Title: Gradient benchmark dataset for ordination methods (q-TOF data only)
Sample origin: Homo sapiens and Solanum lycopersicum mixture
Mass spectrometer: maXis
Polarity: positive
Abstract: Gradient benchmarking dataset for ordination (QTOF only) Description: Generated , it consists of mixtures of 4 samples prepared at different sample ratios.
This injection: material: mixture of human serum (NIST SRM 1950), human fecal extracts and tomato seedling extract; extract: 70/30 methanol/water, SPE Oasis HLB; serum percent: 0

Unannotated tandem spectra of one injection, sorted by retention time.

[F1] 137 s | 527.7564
<peaks>
126.1263 : 1%,
127.0369 : 1%,
145.0479 : 2%,
147.1155 : 2%,
157.1006 : 3%,
253.1943 : 4%,
414.3364 : 8%,
415.3395 : 3%,
446.7361 : 1%,
456.1979 : 5%,
456.7001 : 2%,
461.7415 : 3%,
462.2427 : 1%,
479.1371 : 2%,
518.7573 : 11%,
519.2577 : 8%,
519.7593 : 3%,
527.7634 : 100%
</peaks>

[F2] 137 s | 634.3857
<peaks>
131.0824 : 7%,
147.1154 : 7%,
149.0954 : 23%,
157.1013 : 11%,
163.1105 : 11%,
253.1946 : 67%,
254.1963 : 9%,
255.2093 : 25%,
271.2062 : 21%,
433.2593 : 18%,
435.2724 : 16%,
545.3449 : 23%,
574.3734 : 100%,
575.3749 : 32%,
576.3877 : 49%,
577.3905 : 11%,
616.3869 : 12%,
618.3950 : 9%
</peaks>

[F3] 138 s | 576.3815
<peaks>
109.1005 : 1%,
114.0898 : 2%,
124.1111 : 1%,
126.1265 : 2%,
133.0998 : 1%,
145.1002 : 1%,
147.1155 : 2%,
157.1000 : 4%,
159.1161 : 2%,
171.1156 : 1%,
253.1948 : 13%,
254.1985 : 3%,
271.2050 : 3%,
433.2587 : 1%,
558.3787 : 12%,
559.3820 : 4%,
560.3858 : 1%,
576.3890 : 100%
</peaks>

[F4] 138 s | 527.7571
<peaks>
115.0382 : 2%,
126.1256 : 2%,
127.0369 : 1%,
145.0482 : 3%,
147.1153 : 1%,
157.1004 : 4%,
159.1163 : 2%,
253.1942 : 6%,
414.3357 : 9%,
415.3390 : 3%,
456.1984 : 6%,
456.6986 : 3%,
461.7442 : 2%,
479.1373 : 3%,
518.7574 : 11%,
519.2573 : 7%,
519.7591 : 3%,
527.7632 : 100%
</peaks>

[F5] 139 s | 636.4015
<peaks>
149.0952 : 9%,
161.1310 : 6%,
163.1113 : 4%,
255.2103 : 36%,
256.2139 : 7%,
273.2206 : 6%,
435.2743 : 26%,
436.2772 : 7%,
547.3639 : 17%,
548.3661 : 7%,
558.3785 : 6%,
559.3711 : 3%,
576.3892 : 100%,
577.3926 : 37%,
578.3959 : 6%,
618.4004 : 9%,
619.4041 : 3%,
636.4106 : 42%
</peaks>

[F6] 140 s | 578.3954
<peaks>
114.0894 : 3%,
126.1265 : 3%,
147.1154 : 3%,
157.1008 : 4%,
159.1160 : 3%,
161.1319 : 5%,
253.1945 : 14%,
254.1980 : 3%,
255.2101 : 15%,
256.2133 : 3%,
271.2056 : 3%,
435.2720 : 4%,
558.3789 : 10%,
559.3807 : 4%,
560.3942 : 10%,
561.3954 : 4%,
576.3896 : 90%,
578.4041 : 100%
</peaks>

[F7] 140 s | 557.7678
<peaks>
131.0845 : 7%,
149.0954 : 12%,
161.1316 : 14%,
163.1115 : 7%,
255.2102 : 10%,
414.3362 : 8%,
457.2060 : 64%,
457.7080 : 29%,
458.2082 : 8%,
474.3577 : 5%,
518.7588 : 11%,
519.2538 : 13%,
519.7552 : 6%,
527.7640 : 100%,
528.2644 : 54%,
528.7659 : 22%,
529.2701 : 6%,
557.7745 : 12%
</peaks>

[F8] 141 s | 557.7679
<peaks>
131.0839 : 16%,
145.0485 : 15%,
149.0942 : 30%,
161.1313 : 40%,
163.1115 : 11%,
255.2106 : 22%,
414.3381 : 16%,
416.3505 : 17%,
457.2069 : 75%,
457.7098 : 36%,
470.7355 : 12%,
518.7593 : 13%,
519.2550 : 12%,
527.7647 : 100%,
528.2659 : 56%,
528.7664 : 23%,
536.7532 : 13%,
557.7759 : 12%
</peaks>

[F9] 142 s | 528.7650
<peaks>
126.1261 : 1%,
127.0373 : 1%,
145.0483 : 2%,
147.1159 : 1%,
161.1315 : 5%,
255.2101 : 4%,
416.3519 : 9%,
417.3551 : 3%,
457.2055 : 10%,
457.7079 : 5%,
458.2099 : 1%,
462.7499 : 2%,
463.2509 : 1%,
479.1362 : 2%,
519.7661 : 11%,
520.2659 : 7%,
520.7663 : 3%,
528.7712 : 100%
</peaks>

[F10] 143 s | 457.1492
<peaks>
85.0265 : 38%,
97.0269 : 58%,
99.0434 : 5%,
109.0268 : 18%,
115.0373 : 55%,
116.0407 : 5%,
127.0377 : 67%,
133.0478 : 23%,
145.0488 : 100%,
146.0535 : 5%,
163.0591 : 14%,
193.0492 : 4%,
199.0726 : 15%,
211.0603 : 4%,
223.0600 : 12%,
241.0721 : 12%,
259.0824 : 12%,
295.1012 : 9%
</peaks>

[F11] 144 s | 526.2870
<peaks>
97.0273 : 9%,
115.0376 : 10%,
126.1263 : 10%,
127.0373 : 14%,
145.0480 : 24%,
147.1162 : 10%,
161.1313 : 38%,
255.2099 : 33%,
273.2206 : 10%,
416.3519 : 100%,
417.3559 : 27%,
457.2063 : 71%,
457.7078 : 27%,
462.7497 : 15%,
479.1385 : 12%,
519.7668 : 73%,
520.2675 : 44%,
520.7651 : 12%
</peaks>

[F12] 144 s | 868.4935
<peaks>
866.4912 : 1%,
868.5051 : 100%
</peaks>

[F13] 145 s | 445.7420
<peaks>
98.0938 : 8%,
129.0534 : 3%,
181.0384 : 4%,
189.0394 : 2%,
207.0534 : 12%,
225.0681 : 3%,
233.0682 : 4%,
251.0794 : 11%,
253.1933 : 2%,
277.0942 : 6%,
303.1146 : 3%,
398.3398 : 100%,
399.3446 : 37%,
400.3452 : 7%,
428.3126 : 3%,
430.3286 : 4%,
445.7467 : 36%
</peaks>

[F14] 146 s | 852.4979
<peaks>
850.4951 : 100%
</peaks>

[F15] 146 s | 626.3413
<peaks>
133.0835 : 8%,
144.0782 : 2%,
166.0911 : 2%,
177.1118 : 4%,
221.1375 : 3%,
283.1723 : 2%,
477.9914 : 2%,
478.9914 : 5%,
540.0040 : 4%,
541.0084 : 12%,
542.0103 : 5%,
559.0182 : 3%,
622.0316 : 6%,
623.0317 : 100%,
623.3466 : 3%,
623.8427 : 4%,
624.0358 : 34%,
626.3491 : 98%
</peaks>

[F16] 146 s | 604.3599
<peaks>
89.0595 : 33%,
117.0900 : 12%,
124.0802 : 7%,
131.0714 : 8%,
133.0849 : 100%,
134.0898 : 13%,
177.0513 : 8%,
177.1116 : 51%,
206.1156 : 11%,
219.1264 : 9%,
221.1433 : 9%,
339.2303 : 8%,
357.2273 : 9%,
393.2112 : 8%,
398.3447 : 26%,
481.2642 : 11%,
525.2908 : 9%,
602.3302 : 9%
</peaks>

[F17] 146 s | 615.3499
<peaks>
89.0583 : 41%,
120.0794 : 9%,
133.0845 : 99%,
175.0960 : 13%,
177.1107 : 100%,
178.1107 : 12%,
199.0920 : 7%,
221.1387 : 34%,
265.1664 : 9%,
283.1744 : 16%,
284.1762 : 7%,
331.1453 : 8%,
391.2016 : 8%,
492.2370 : 7%,
523.2714 : 7%,
611.3192 : 11%,
613.3428 : 8%,
613.8446 : 7%
</peaks>

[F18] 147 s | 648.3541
<peaks>
89.0568 : 1%,
133.0842 : 4%,
144.0760 : 2%,
166.0887 : 1%,
177.1124 : 3%,
188.1023 : 1%,
210.1144 : 1%,
221.1400 : 1%,
283.1770 : 1%,
645.3549 : 2%,
645.8583 : 2%,
646.3578 : 1%,
648.3626 : 100%
</peaks>

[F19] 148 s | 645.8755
<peaks>
89.0555 : 11%,
102.0676 : 8%,
133.0841 : 100%,
134.0883 : 7%,
144.0771 : 33%,
166.0879 : 19%,
177.1118 : 64%,
178.1135 : 7%,
210.1138 : 8%,
221.1380 : 32%,
232.1299 : 10%,
243.1222 : 9%,
283.1768 : 18%,
463.2486 : 8%,
569.3101 : 7%,
611.3278 : 7%,
622.0386 : 8%,
644.0127 : 10%
</peaks>

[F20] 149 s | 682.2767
<peaks>
147.0432 : 10%,
175.0390 : 3%,
177.0540 : 4%,
179.0695 : 12%,
207.0647 : 32%,
208.0695 : 4%,
221.0804 : 100%,
222.0837 : 12%,
403.1397 : 3%,
623.2113 : 6%,
624.2159 : 2%,
682.2853 : 5%
</peaks>

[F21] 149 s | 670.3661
<peaks>
89.0581 : 1%,
133.0844 : 4%,
144.0761 : 2%,
166.0892 : 1%,
177.1105 : 3%,
188.1025 : 1%,
221.1392 : 1%,
283.1759 : 1%,
667.3661 : 2%,
667.8675 : 2%,
668.3693 : 1%,
670.3748 : 100%
</peaks>

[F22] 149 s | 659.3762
<peaks>
89.0576 : 19%,
117.0894 : 6%,
133.0842 : 100%,
134.0856 : 6%,
144.0743 : 6%,
166.0929 : 5%,
175.0942 : 5%,
177.1114 : 56%,
178.1175 : 8%,
188.1007 : 5%,
221.1385 : 23%,
239.1472 : 6%,
283.1749 : 14%,
309.1898 : 5%,
331.1735 : 6%,
435.2227 : 6%,
523.2700 : 5%,
611.3269 : 5%
</peaks>

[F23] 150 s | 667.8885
<peaks>
89.0582 : 42%,
131.0672 : 7%,
133.0839 : 100%,
134.0877 : 9%,
144.0760 : 22%,
146.0924 : 7%,
166.0910 : 19%,
175.0977 : 7%,
177.1111 : 76%,
188.1016 : 15%,
210.1200 : 7%,
221.1383 : 20%,
232.1278 : 7%,
265.1649 : 7%,
283.1707 : 13%,
309.1887 : 7%,
622.0278 : 13%,
657.3785 : 8%
</peaks>

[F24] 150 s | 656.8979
<peaks>
89.0580 : 37%,
117.0897 : 8%,
131.0671 : 6%,
133.0847 : 100%,
144.0740 : 6%,
175.1027 : 8%,
177.1102 : 74%,
178.1109 : 7%,
179.1214 : 8%,
190.1203 : 7%,
195.1217 : 6%,
221.1393 : 19%,
265.1650 : 9%,
266.0598 : 11%,
283.1709 : 11%,
309.1949 : 6%,
435.2158 : 6%,
655.3678 : 7%
</peaks>

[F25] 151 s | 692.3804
<peaks>
89.0591 : 1%,
102.0667 : 1%,
133.0849 : 11%,
134.0889 : 1%,
144.0777 : 2%,
146.0926 : 1%,
166.0911 : 1%,
177.1116 : 9%,
178.1137 : 1%,
188.1014 : 2%,
221.1387 : 3%,
265.1625 : 1%,
283.1758 : 1%,
602.0224 : 1%,
689.3758 : 3%,
689.8796 : 2%,
690.3833 : 1%,
692.3890 : 100%
</peaks>

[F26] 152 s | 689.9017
<peaks>
89.0571 : 24%,
102.0664 : 10%,
117.0881 : 5%,
124.0793 : 8%,
133.0849 : 100%,
134.0886 : 7%,
144.0762 : 13%,
146.0942 : 9%,
155.0963 : 6%,
166.0900 : 7%,
175.0948 : 10%,
177.1109 : 59%,
188.1034 : 10%,
199.1241 : 5%,
210.1166 : 4%,
221.1382 : 19%,
283.1743 : 9%,
602.0177 : 5%
</peaks>

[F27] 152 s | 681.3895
<peaks>
89.0586 : 10%,
133.0849 : 43%,
147.0431 : 10%,
175.0409 : 5%,
175.0980 : 4%,
177.0541 : 4%,
177.1102 : 36%,
179.0699 : 8%,
207.0655 : 23%,
208.0637 : 4%,
221.0800 : 100%,
221.1412 : 11%,
222.0845 : 11%,
265.1661 : 4%,
283.1724 : 4%,
287.1488 : 5%,
524.1967 : 4%,
623.2045 : 5%
</peaks>

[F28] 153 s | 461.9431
<peaks>
87.0422 : 12%,
89.0582 : 79%,
102.0655 : 9%,
113.0595 : 5%,
124.0784 : 8%,
131.0597 : 4%,
133.0846 : 100%,
134.0890 : 13%,
139.0749 : 3%,
142.0547 : 4%,
152.0661 : 5%,
159.0997 : 5%,
177.1124 : 47%,
195.1189 : 4%,
221.1351 : 8%,
239.1492 : 9%,
251.0790 : 6%,
259.0775 : 4%
</peaks>

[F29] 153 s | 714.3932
<peaks>
133.0845 : 7%,
144.0766 : 4%,
147.0437 : 2%,
166.0898 : 3%,
177.1111 : 6%,
179.0706 : 1%,
188.1028 : 2%,
207.0645 : 5%,
210.1178 : 1%,
221.1362 : 2%,
251.0909 : 25%,
252.0945 : 4%,
283.1718 : 1%,
711.3942 : 3%,
711.9000 : 2%,
712.2969 : 2%,
712.3998 : 2%,
714.4021 : 100%
</peaks>

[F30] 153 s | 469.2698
<peaks>
89.0565 : 31%,
102.0660 : 9%,
133.0841 : 100%,
177.1112 : 54%,
199.0959 : 13%,
207.0570 : 9%,
221.1382 : 21%,
243.1177 : 13%,
251.0816 : 9%,
277.0982 : 9%,
287.1507 : 8%,
305.1636 : 11%,
349.1814 : 13%,
375.1937 : 8%,
391.1926 : 11%,
393.2057 : 17%,
437.2346 : 24%,
452.1217 : 9%
</peaks>
